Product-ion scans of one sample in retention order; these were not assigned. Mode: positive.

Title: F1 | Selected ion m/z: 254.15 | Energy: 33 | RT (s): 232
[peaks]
236.98 ... 999
235.18 ... 31
149.05 ... 30

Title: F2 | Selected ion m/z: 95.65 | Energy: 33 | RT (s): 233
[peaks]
95.92 ... 999
94.89 ... 436

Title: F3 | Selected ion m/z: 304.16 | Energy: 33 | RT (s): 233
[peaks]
286.90 ... 999
199.14 ... 198
285.44 ... 60
286.10 ... 43
173.05 ... 27
248.36 ... 26
271.11 ... 21
217.24 ... 20
111.09 ... 20
200.22 ... 12
262.25 ... 11

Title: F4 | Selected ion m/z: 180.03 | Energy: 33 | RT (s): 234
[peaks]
132.89 ... 999
163.04 ... 959
133.97 ... 710
131.93 ... 268
162.21 ... 156
135.02 ... 106
161.03 ... 85
151.00 ... 60
148.05 ... 54
147.09 ... 33
179.97 ... 27
152.04 ... 27
94.82 ... 25
160.26 ... 22
144.97 ... 13
137.02 ... 12
166.05 ... 10
149.11 ... 10

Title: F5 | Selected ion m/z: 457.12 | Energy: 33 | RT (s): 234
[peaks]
439.09 ... 999
191.15 ... 457
421.24 ... 254
209.00 ... 181
133.08 ... 73
403.28 ... 58
420.61 ... 45
395.09 ... 21
335.24 ... 17
173.09 ... 16
337.12 ... 15
377.21 ... 15
137.01 ... 12
231.05 ... 12

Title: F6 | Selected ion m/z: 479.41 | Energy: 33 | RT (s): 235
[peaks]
435.36 ... 999
436.37 ... 201
460.41 ... 146
289.15 ... 121
393.34 ... 90
461.45 ... 57
329.34 ... 57
330.23 ... 55
459.58 ... 48
417.44 ... 26
331.25 ... 26
394.37 ... 21
285.32 ... 21
271.18 ... 20
231.30 ... 16
375.38 ... 15
284.27 ... 13
337.20 ... 12
245.23 ... 11
299.36 ... 11

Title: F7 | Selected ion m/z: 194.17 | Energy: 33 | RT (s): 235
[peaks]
165.98 ... 999
167.08 ... 139
161.96 ... 13

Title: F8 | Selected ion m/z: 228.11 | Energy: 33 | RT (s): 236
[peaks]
211.03 ... 999
209.19 ... 65
159.03 ... 22
195.01 ... 19
199.12 ... 16

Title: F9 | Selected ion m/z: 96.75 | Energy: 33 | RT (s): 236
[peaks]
95.88 ... 999
96.98 ... 724

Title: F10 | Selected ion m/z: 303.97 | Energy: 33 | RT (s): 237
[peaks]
286.97 ... 999
285.15 ... 707
286.30 ... 310
199.09 ... 262
257.17 ... 44
111.08 ... 23
271.10 ... 22
258.08 ... 17
272.12 ... 14
267.42 ... 13
273.20 ... 12
229.17 ... 12
290.03 ... 11
225.15 ... 10
227.15 ... 10

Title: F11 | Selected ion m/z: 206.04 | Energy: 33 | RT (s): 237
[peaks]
188.94 ... 999
187.12 ... 76
169.98 ... 29
171.05 ... 23
174.11 ... 12
149.00 ... 11

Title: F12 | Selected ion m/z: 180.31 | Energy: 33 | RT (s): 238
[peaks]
133.99 ... 999
132.90 ... 774
163.08 ... 422
134.98 ... 176
131.94 ... 101
162.20 ... 87
160.95 ... 58
147.98 ... 18
180.07 ... 16
149.01 ... 15
151.18 ... 14
94.88 ... 12
152.10 ... 12

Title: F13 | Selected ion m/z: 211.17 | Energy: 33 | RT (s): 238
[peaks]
193.05 ... 999
148.95 ... 739
192.35 ... 535
177.94 ... 367
193.91 ... 258
178.96 ... 188
175.00 ... 153
165.05 ... 82
167.13 ... 78
151.30 ... 77
182.07 ... 57
163.98 ... 56
211.20 ... 53
119.03 ... 50
184.05 ... 44
135.10 ... 41
173.98 ... 41
104.96 ... 41
132.95 ... 39
181.13 ... 38
183.25 ... 36
162.80 ... 36
150.00 ... 35
147.03 ... 32
169.04 ... 30
123.01 ... 29
124.90 ... 28
180.10 ... 28
144.14 ... 28
141.21 ... 27
152.20 ... 26
195.76 ... 25
153.05 ... 24
94.97 ... 24
196.96 ... 23
176.17 ... 21

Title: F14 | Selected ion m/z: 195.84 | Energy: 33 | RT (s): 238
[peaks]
150.00 ... 999
163.93 ... 848
163.09 ... 180
177.07 ... 44
178.04 ... 39
181.87 ... 29
134.09 ... 26
179.04 ... 21
167.04 ... 17
181.17 ... 14
135.07 ... 14

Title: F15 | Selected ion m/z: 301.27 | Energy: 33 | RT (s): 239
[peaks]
133.07 ... 999
133.99 ... 749
271.27 ... 88
270.17 ... 52
283.21 ... 22
245.20 ... 12

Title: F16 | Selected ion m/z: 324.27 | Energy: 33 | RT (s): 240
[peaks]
294.16 ... 999
190.02 ... 507
295.24 ... 269
190.95 ... 90
293.19 ... 83
172.08 ... 62
306.18 ... 21
173.10 ... 12
297.14 ... 12
305.40 ... 11
291.18 ... 11

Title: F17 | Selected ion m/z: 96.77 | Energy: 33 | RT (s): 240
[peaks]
95.88 ... 999
96.90 ... 802

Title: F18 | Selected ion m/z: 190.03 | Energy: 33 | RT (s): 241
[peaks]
172.98 ... 999
155.00 ... 55

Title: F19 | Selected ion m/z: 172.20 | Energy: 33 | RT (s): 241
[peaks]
154.13 ... 999
155.06 ... 70
109.09 ... 67
136.99 ... 38
153.22 ... 38
88.86 ... 20
110.95 ... 15

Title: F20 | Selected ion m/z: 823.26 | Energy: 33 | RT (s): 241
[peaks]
538.32 ... 999
700.34 ... 450
805.30 ... 445
659.37 ... 443
698.40 ... 332
627.30 ... 250
536.38 ... 220
699.70 ... 208
660.41 ... 205
643.43 ... 162
537.48 ... 137
506.45 ... 133
789.31 ... 118
804.55 ... 115
803.54 ... 110
790.53 ... 102
628.23 ... 97
791.44 ... 86
666.45 ... 72
661.46 ... 59
658.61 ... 41
733.36 ... 40
629.26 ... 37
668.47 ... 35
667.43 ... 31
641.39 ... 30
809.20 ... 27
777.60 ... 26
662.80 ... 25
670.62 ... 23
740.42 ... 23
682.34 ... 22
341.25 ... 21
778.82 ... 21
771.47 ... 21
773.67 ... 20

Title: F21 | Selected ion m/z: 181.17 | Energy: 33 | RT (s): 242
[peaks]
134.07 ... 999
133.01 ... 655
162.97 ... 308
135.05 ... 287
132.10 ... 65
162.06 ... 64
164.01 ... 56
148.96 ... 54
160.81 ... 26
136.00 ... 23
148.35 ... 23

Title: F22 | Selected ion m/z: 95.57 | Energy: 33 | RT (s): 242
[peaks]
95.82 ... 999
68.06 ... 1

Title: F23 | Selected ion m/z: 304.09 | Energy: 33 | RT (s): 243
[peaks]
286.89 ... 999
199.09 ... 182
285.31 ... 69
286.02 ... 36
110.91 ... 19
271.15 ... 11

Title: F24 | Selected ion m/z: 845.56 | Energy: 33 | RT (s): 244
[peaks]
813.53 ... 999
814.49 ... 378
722.49 ... 206
690.45 ... 192
691.45 ... 81
812.91 ... 75
723.53 ... 59
650.48 ... 41
827.53 ... 32
828.59 ... 18
651.52 ... 16
542.30 ... 16
769.62 ... 13
795.67 ... 12
543.51 ... 11
541.38 ... 10

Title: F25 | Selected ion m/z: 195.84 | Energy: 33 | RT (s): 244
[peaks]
163.94 ... 999
162.99 ... 306
177.08 ... 50
181.72 ... 45
134.01 ... 42
178.08 ... 40
179.03 ... 36
134.96 ... 20
167.16 ... 17
149.06 ... 11

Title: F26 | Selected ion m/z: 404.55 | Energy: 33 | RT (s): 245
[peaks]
192.21 ... 999
386.41 ... 900
190.23 ... 171
387.44 ... 162
368.45 ... 150
164.14 ... 87
193.17 ... 78
174.09 ... 38
369.46 ... 32
162.01 ... 22
187.22 ... 21
223.19 ... 20
147.17 ... 18
161.07 ... 17
285.33 ... 16
163.20 ... 15
145.13 ... 11
149.11 ... 11
165.14 ... 11
148.14 ... 11

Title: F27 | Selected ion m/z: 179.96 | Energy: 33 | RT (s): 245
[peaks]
133.03 ... 999
163.02 ... 662
134.04 ... 475
132.01 ... 293
162.06 ... 103
161.02 ... 98
151.03 ... 65
95.03 ... 55
135.18 ... 40
148.11 ... 38
152.06 ... 30
146.81 ... 28
180.14 ... 24
137.13 ... 15
123.06 ... 13
119.00 ... 12
159.76 ... 10
165.87 ... 10

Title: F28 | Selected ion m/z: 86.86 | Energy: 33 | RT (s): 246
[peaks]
86.94 ... 999
85.95 ... 575

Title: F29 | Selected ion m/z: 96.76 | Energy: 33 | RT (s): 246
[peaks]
95.91 ... 999
96.88 ... 740

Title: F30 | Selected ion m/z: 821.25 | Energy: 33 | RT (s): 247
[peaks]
659.33 ... 999
627.43 ... 430
641.45 ... 282
803.60 ... 261
303.26 ... 55
789.40 ... 55
583.56 ... 47
285.20 ... 28
494.23 ... 21
476.49 ... 18
599.36 ... 14

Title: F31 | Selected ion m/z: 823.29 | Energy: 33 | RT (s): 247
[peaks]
659.36 ... 999
660.34 ... 433
627.40 ... 318
803.46 ... 264
628.41 ... 165
641.50 ... 145
804.48 ... 133
642.53 ... 101
789.40 ... 66
303.19 ... 51
790.49 ... 29
285.22 ... 25
661.32 ... 23
583.36 ... 22
805.54 ... 14
519.38 ... 11
494.29 ... 11
584.58 ... 10

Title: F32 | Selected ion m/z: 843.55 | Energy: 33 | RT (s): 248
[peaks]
811.55 ... 999
542.36 ... 598
541.38 ... 451
812.56 ... 315
409.36 ... 165
543.54 ... 164
767.61 ... 128
768.66 ... 46
410.35 ... 38
363.26 ... 25
525.39 ... 24
364.42 ... 23
825.45 ... 17
381.45 ... 17
681.42 ... 16
824.58 ... 16
379.33 ... 14
509.63 ... 11
380.54 ... 11

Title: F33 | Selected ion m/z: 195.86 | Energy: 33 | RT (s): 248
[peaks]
163.84 ... 999
162.87 ... 271
177.05 ... 61
178.00 ... 51
134.01 ... 49
181.77 ... 47
135.15 ... 34
179.08 ... 28
167.10 ... 24
168.13 ... 11
149.10 ... 10
133.16 ... 10

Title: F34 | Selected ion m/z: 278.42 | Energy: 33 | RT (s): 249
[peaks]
233.08 ... 999
234.23 ... 181
116.88 ... 170
90.89 ... 140
104.86 ... 124
191.05 ... 113
154.94 ... 105
204.95 ... 49
148.93 ... 31
179.14 ... 21
192.12 ... 20
84.03 ... 19
156.05 ... 15
207.19 ... 14
118.03 ... 14
141.06 ... 13
106.00 ... 13
218.17 ... 13

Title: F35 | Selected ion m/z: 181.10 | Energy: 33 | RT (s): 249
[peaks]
134.03 ... 999
132.91 ... 780
163.08 ... 496
135.00 ... 195
162.09 ... 57
148.96 ... 44
160.97 ... 33
164.13 ... 19
135.97 ... 11
125.09 ... 11

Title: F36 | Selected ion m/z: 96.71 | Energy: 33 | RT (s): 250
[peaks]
96.89 ... 999
68.98 ... 17

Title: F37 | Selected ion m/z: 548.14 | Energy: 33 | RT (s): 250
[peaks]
531.27 ... 999
530.58 ... 89
414.14 ... 26
369.33 ... 23
529.73 ... 19
516.35 ... 11

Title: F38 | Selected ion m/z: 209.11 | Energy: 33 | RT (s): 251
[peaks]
191.09 ... 999
108.90 ... 255
135.05 ... 130
152.88 ... 119
173.14 ... 80
122.98 ... 55
162.97 ... 32
134.00 ... 19
175.96 ... 18
132.95 ... 15

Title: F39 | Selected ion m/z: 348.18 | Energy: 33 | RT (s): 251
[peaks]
331.03 ... 999
313.07 ... 113
209.13 ... 88
227.06 ... 28

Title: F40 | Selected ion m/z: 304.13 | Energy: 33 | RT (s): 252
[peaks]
286.87 ... 999
199.14 ... 189
286.13 ... 116
285.15 ... 52
110.96 ... 18
272.02 ... 15
275.31 ... 13
257.27 ... 12

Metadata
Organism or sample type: Nicotiana tabacum
Sample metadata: method: LC-MS positive ion mode, Thermo LTQ; material: leaf; strain: White Burley
Project: M-CMV infected Nicotiana tabacum
